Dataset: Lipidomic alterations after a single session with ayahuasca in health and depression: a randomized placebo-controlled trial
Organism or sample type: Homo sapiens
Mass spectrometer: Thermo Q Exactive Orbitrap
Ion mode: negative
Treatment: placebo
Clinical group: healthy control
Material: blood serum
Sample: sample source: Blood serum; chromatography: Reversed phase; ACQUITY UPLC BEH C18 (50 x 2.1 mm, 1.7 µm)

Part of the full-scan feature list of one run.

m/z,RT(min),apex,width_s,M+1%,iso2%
127.0400,12.77,2.4e5,13,-,-
247.1186,12.77,2.4e5,25,-,-
425.3273,12.77,2.4e5,32,-,-
536.2710,12.77,2.3e5,10,-,-
283.2281,12.77,2.2e5,11,-,-
496.2403,12.77,1.9e5,9,-,-
395.1478,12.77,1.7e5,6,-,-
425.1584,12.77,1.6e5,4,-,-
367.1527,12.78,3.4e5,98,-,-
379.1975,12.78,1.9e5,11,-,-
323.1689,12.78,1.7e5,9,-,-
509.2520,12.80,2.8e5,25,-,-
523.0206,12.80,2.4e5,5,-,-
287.0447,12.80,1.8e5,16,-,-
381.1685,12.81,2.9e5,70,-,-
397.1996,12.81,2.5e5,47,-,-
314.1684,12.81,2.3e5,8,-,-
214.1086,12.81,2.0e5,25,-,-
149.0608,12.81,2.0e5,9,-,-
197.1183,12.81,1.8e5,8,-,-
451.2106,12.82,4.1e5,51,-,-
125.9948,12.82,3.0e5,18,-,-
311.1499,12.82,2.6e5,16,-,-
325.1059,12.82,2.3e5,46,-,-
186.0311,12.82,1.8e5,9,-,-
339.1578,12.83,2.9e5,50,-,-
509.3532,12.83,2.2e5,20,-,-
311.1268,12.84,3.2e5,98,-,-
295.1315,12.84,2.8e5,18,-,-
436.1824,12.84,2.3e5,27,-,-
415.2701,12.84,1.9e5,6,-,-
447.2229,12.86,2.6e5,16,-,-
421.1637,12.86,2.4e5,5,-,-
286.0032,12.86,2.4e5,33,-,-
257.2396,12.86,2.2e5,4,-,-
355.2126,12.86,2.0e5,14,-,-
341.2063,12.86,1.7e5,8,-,-
217.0138,12.87,2.7e5,12,-,-
453.2261,12.87,2.4e5,18,-,-
359.2437,12.87,2.1e5,5,-,-
347.2077,12.87,2.1e5,8,-,-
269.1030,12.87,1.8e5,14,-,-
307.0955,12.88,4.0e5,37,-,-
411.1790,12.88,3.5e5,105,-,-
494.2243,12.88,2.5e5,27,-,-
492.2449,12.88,2.1e5,17,-,-
594.3125,12.88,2.0e5,4,-,-
392.1563,12.89,2.5e5,50,-,-
145.0869,12.89,2.2e5,14,-,-
320.1099,12.89,2.2e5,11,-,-
141.0112,12.89,2.1e5,9,-,-
204.0264,12.89,2.0e5,7,-,-
481.2210,12.89,1.9e5,15,-,-
341.1370,12.90,4.1e5,29,-,-
478.2293,12.90,3.2e5,34,-,-
395.1662,12.90,2.6e5,6,-,-
208.0155,12.90,2.2e5,30,-,-
313.2020,12.90,2.1e5,5,-,-
215.0098,12.90,1.7e5,9,-,-
341.2227,12.91,2.5e5,21,-,-
339.1217,12.91,2.4e5,15,-,-
439.2104,12.91,2.3e5,13,-,-
377.1733,12.91,2.3e5,10,-,-
495.4420,12.91,2.1e5,6,-,-
520.2793,12.91,2.0e5,9,-,-
487.2902,12.91,1.8e5,14,-,-
395.1475,12.91,1.7e5,5,-,-
449.1947,12.91,1.6e5,6,-,-
309.1111,12.93,3.8e5,90,-,-
467.2053,12.93,3.7e5,49,-,-
335.1266,12.93,3.1e5,71,-,-
159.9755,12.93,2.7e5,62,-,-
313.1749,12.93,2.7e5,15,-,-
445.2078,12.93,2.3e5,9,-,-
424.1796,12.93,2.2e5,21,-,-
483.1731,12.93,2.0e5,5,-,-
493.2211,12.93,1.5e5,5,-,-
352.9446,12.93,1.4e5,5,-,-
297.1109,12.93,1.4e5,6,-,-
203.0298,12.94,4.1e5,25,-,-
206.9746,12.94,3.5e5,18,-,-
397.1619,12.94,3.2e5,52,-,-
437.1948,12.94,2.7e5,47,-,-
475.2545,12.94,2.6e5,14,-,-
359.9393,12.94,2.4e5,9,-,-
434.2033,12.94,2.1e5,9,-,-
399.2025,12.94,2.0e5,9,-,-
323.0905,12.94,2.0e5,20,-,-
508.2392,12.94,1.9e5,10,-,-
293.1162,12.94,1.8e5,14,-,-
538.2501,12.94,1.5e5,4,-,-
253.0848,12.95,2.4e5,21,-,-
337.1059,12.95,1.9e5,7,-,-
165.0669,12.95,1.7e5,14,-,-
459.3270,12.96,2.2e5,9,-,-
420.1874,12.96,2.2e5,11,-,-
391.1529,12.96,2.0e5,9,-,-
329.1520,12.96,1.7e5,5,-,-
498.1705,12.96,1.6e5,12,-,-
295.0954,12.98,3.5e5,86,-,-
